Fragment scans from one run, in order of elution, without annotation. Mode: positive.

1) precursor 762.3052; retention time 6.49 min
#mz	int
184.0726	1.000
185.0756	0.436
186.0770	0.421
187.0801	0.091
760.1354	0.054

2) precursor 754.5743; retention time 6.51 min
#mz	int
575.5009	1.000
716.5184	0.666
754.5688	0.220
184.0721	0.087
691.5449	0.053

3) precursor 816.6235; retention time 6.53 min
#mz	int
808.5829	1.000
758.5676	0.892
184.0732	0.545

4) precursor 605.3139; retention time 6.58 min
#mz	int
605.3109	1.000
575.3120	0.446
117.0105	0.176
53.0397	0.025
575.3572	0.021

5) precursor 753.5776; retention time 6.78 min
#mz	int
742.5741	1.000
184.0735	0.425
753.5837	0.309
694.5164	0.055
570.5207	0.037
502.3292	0.025
601.5155	0.021

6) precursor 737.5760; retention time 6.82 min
#mz	int
737.5791	1.000
718.5754	0.964
184.0729	0.295
185.0760	0.076
186.0776	0.053
577.5186	0.042

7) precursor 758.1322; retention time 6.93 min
#mz	int
184.0733	1.000
745.5934	0.443
756.1412	0.027
185.0761	0.026

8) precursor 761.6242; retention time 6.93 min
#mz	int
184.0728	1.000
185.0754	0.276
759.1486	0.127
758.5668	0.065
124.9998	0.041
184.9601	0.041

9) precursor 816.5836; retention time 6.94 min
#mz	int
780.5870	1.000
816.5876	0.330
184.0726	0.165
761.5852	0.124
758.5677	0.046
757.5120	0.045

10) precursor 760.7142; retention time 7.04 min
#mz	int
184.0729	1.000
758.1480	0.113
124.9997	0.042
184.9601	0.041
496.3381	0.030
185.0709	0.023

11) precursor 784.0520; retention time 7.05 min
#mz	int
627.5325	1.000
768.5752	0.988
184.0727	0.471
341.3037	0.129
756.5887	0.036

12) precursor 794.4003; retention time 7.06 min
#mz	int
184.0728	1.000
786.5980	0.373
653.5467	0.039
760.5817	0.030

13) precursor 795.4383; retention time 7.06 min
#mz	int
184.0727	1.000
786.5982	0.995
787.6001	0.282
653.5478	0.061
185.0756	0.055
654.5483	0.045
760.5794	0.027

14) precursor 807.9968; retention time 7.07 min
#mz	int
795.6048	1.000
786.5972	0.942
798.5997	0.933
787.6017	0.765
184.0725	0.751
794.5993	0.372
749.5034	0.258
625.5149	0.186
788.6027	0.175
185.0755	0.054
603.5327	0.048
654.5468	0.027
146.9810	0.027

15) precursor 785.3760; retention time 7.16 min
#mz	int
718.5708	1.000
184.0723	0.655
185.0750	0.055
783.5674	0.023
782.5610	0.021

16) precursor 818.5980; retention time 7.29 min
#mz	int
818.6045	1.000
815.6250	0.591
184.0729	0.240
760.5806	0.066
776.5580	0.028
759.5278	0.015
185.0761	0.012

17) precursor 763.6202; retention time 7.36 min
#mz	int
184.0734	1.000
759.6370	0.493
185.0762	0.058
741.6265	0.021

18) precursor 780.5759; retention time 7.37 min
#mz	int
778.5723	1.000
763.6020	0.714
637.5514	0.427
780.5800	0.419
387.2891	0.182
361.2725	0.089
759.6371	0.081
639.5660	0.079
392.2920	0.068
184.0723	0.058
418.3074	0.056
389.3039	0.041
720.5883	0.020

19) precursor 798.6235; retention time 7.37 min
#mz	int
794.6052	1.000
798.6324	0.481
184.0732	0.414
185.0753	0.020

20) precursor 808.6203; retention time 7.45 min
#mz	int
613.5532	1.000
754.5701	0.937
184.0725	0.237
749.5062	0.145
749.5602	0.098
625.5146	0.079
625.5704	0.061
790.6530	0.035
362.2763	0.024
603.5297	0.021

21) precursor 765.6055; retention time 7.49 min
#mz	int
765.6078	1.000
762.5975	0.593
184.0728	0.461
185.0758	0.061
186.0772	0.041
579.5315	0.012

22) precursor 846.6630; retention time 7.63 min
#mz	int
788.6156	1.000
789.6195	0.779
184.0734	0.294
185.0765	0.021

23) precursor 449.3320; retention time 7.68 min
#mz	int
59.0622	1.000
413.2624	0.973
301.1424	0.105
189.0155	0.083

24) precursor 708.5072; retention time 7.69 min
#mz	int
663.4502	1.000
607.3878	0.352
551.3256	0.310
495.2633	0.300
708.5074	0.138
680.4747	0.062
439.2011	0.056

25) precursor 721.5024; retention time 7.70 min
#mz	int
721.5039	1.000
663.4512	0.846
607.3865	0.341
551.3262	0.241
495.2628	0.210
708.5071	0.205
59.0625	0.107
680.4744	0.053
580.5399	0.051
439.2011	0.050

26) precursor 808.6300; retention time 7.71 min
#mz	int
799.6642	1.000
184.0730	0.332
773.6467	0.135
780.5744	0.042

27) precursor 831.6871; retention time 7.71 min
#mz	int
799.6633	1.000
808.5800	0.748
831.6915	0.603
184.0724	0.339
773.6468	0.272
749.5072	0.067
625.5139	0.054
780.5690	0.045
749.5579	0.035
625.5659	0.034

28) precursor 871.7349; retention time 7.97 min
#mz	int
813.6816	1.000
787.6646	0.878
824.6492	0.490
184.0724	0.364
871.7352	0.125
845.7176	0.110
787.6002	0.086
845.6258	0.053
835.6629	0.052
817.6921	0.037

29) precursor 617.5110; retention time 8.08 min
#mz	int
149.0226	1.000
391.2850	0.428
413.2663	0.406
167.0331	0.237
191.0703	0.107
279.1611	0.105
209.0798	0.104
436.3317	0.052

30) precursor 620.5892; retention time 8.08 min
#mz	int
149.0233	1.000
391.2865	0.624
413.2670	0.558
617.5104	0.498
602.5856	0.488
279.1601	0.319
209.0809	0.264
191.0715	0.248
167.0332	0.240
262.2542	0.210
617.4871	0.147
236.2330	0.102
236.2435	0.089
584.5664	0.082
210.0869	0.049
301.1400	0.044
602.6080	0.042
230.2474	0.039
436.3475	0.035
337.1984	0.031
224.2340	0.025

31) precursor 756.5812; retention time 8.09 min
#mz	int
748.6146	1.000
684.1998	0.604
184.0722	0.401
579.5312	0.336
756.5848	0.268
429.0872	0.168
607.5604	0.102
359.0256	0.091
602.5885	0.087
337.2731	0.079
420.3204	0.069
355.0679	0.061
617.5013	0.058
413.2729	0.056
694.5395	0.055
391.2819	0.047
413.2589	0.044
239.0952	0.027
327.2924	0.027
418.9991	0.027
225.0423	0.024
620.6050	0.023
447.0911	0.022
299.0644	0.022
615.5594	0.021
415.1246	0.021

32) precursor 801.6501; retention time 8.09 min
#mz	int
799.6624	1.000
184.0730	0.665
748.6172	0.225
684.1981	0.139
756.5819	0.072
579.5331	0.059
781.6653	0.050
619.6166	0.026
337.2744	0.025
607.5581	0.020

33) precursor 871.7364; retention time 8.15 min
#mz	int
813.6809	1.000
824.6494	0.584
184.0728	0.209
871.7330	0.142
835.6633	0.029
811.6548	0.024

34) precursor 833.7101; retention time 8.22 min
#mz	int
798.6328	1.000
833.7037	0.694
780.6674	0.598
184.0724	0.324
618.6155	0.284
576.5343	0.264
589.5275	0.172
264.2682	0.109
600.6036	0.077
391.2832	0.065
774.5765	0.040
636.6230	0.035
809.6456	0.034
650.5815	0.030
775.6352	0.026
650.5165	0.022
250.2539	0.022
774.5189	0.021
589.4540	0.021

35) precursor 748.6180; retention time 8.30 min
#mz	int
413.2654	1.000
748.6188	0.549
666.6385	0.416
184.0729	0.211
631.5605	0.138
666.5975	0.073
369.3340	0.071
301.1394	0.069
648.6204	0.064
648.6439	0.057
282.2788	0.030
337.2776	0.029
630.6122	0.021

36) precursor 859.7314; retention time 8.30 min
#mz	int
801.6812	1.000
748.6176	0.883
184.0721	0.765
413.2644	0.761
666.6424	0.374
859.7268	0.260
648.6298	0.093
631.5574	0.066
666.5954	0.049
301.1393	0.049
386.2755	0.033
337.2704	0.029
666.4829	0.027
630.6158	0.025
369.3379	0.025
282.2815	0.020
772.6079	0.020

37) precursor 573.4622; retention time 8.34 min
#mz	int
475.4121	1.000
419.3505	0.900
548.5024	0.573
149.0596	0.225
531.4737	0.120
167.0694	0.084
163.1113	0.064
205.1214	0.041
219.1735	0.036
573.4683	0.025
59.0631	0.021

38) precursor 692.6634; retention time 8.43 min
#mz	int
529.4584	1.000
692.6669	0.664
59.0624	0.559
391.2816	0.402
574.5169	0.358
587.5040	0.356
259.1658	0.346
478.3862	0.316
221.1160	0.297
165.0544	0.233
587.5739	0.190
436.3403	0.149
203.1072	0.136
587.4536	0.084
574.5515	0.075
149.0229	0.074
279.1532	0.074
574.4619	0.073
209.0814	0.070
473.4032	0.070
259.1885	0.067
167.0304	0.066
574.4827	0.054
277.1770	0.052
587.4041	0.038
587.2911	0.038
473.3835	0.032
436.3519	0.029
280.2588	0.026
147.0429	0.025
401.2343	0.021

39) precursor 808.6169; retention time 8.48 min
#mz	int
782.5664	1.000
680.6639	0.432
604.6013	0.209
184.0718	0.199
749.5037	0.055
361.2727	0.052
625.5166	0.051
663.4478	0.050
622.6133	0.049
448.3511	0.041
264.2676	0.031
579.5335	0.026
495.2668	0.022
586.5869	0.021
723.4867	0.021

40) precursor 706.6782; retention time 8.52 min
#mz	int
670.6084	1.000
706.6790	0.456
630.6160	0.330
59.0625	0.116
648.6243	0.073
264.2685	0.061
644.5923	0.050
612.6044	0.036

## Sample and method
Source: Homo sapiens
Material: plasma
Dataset: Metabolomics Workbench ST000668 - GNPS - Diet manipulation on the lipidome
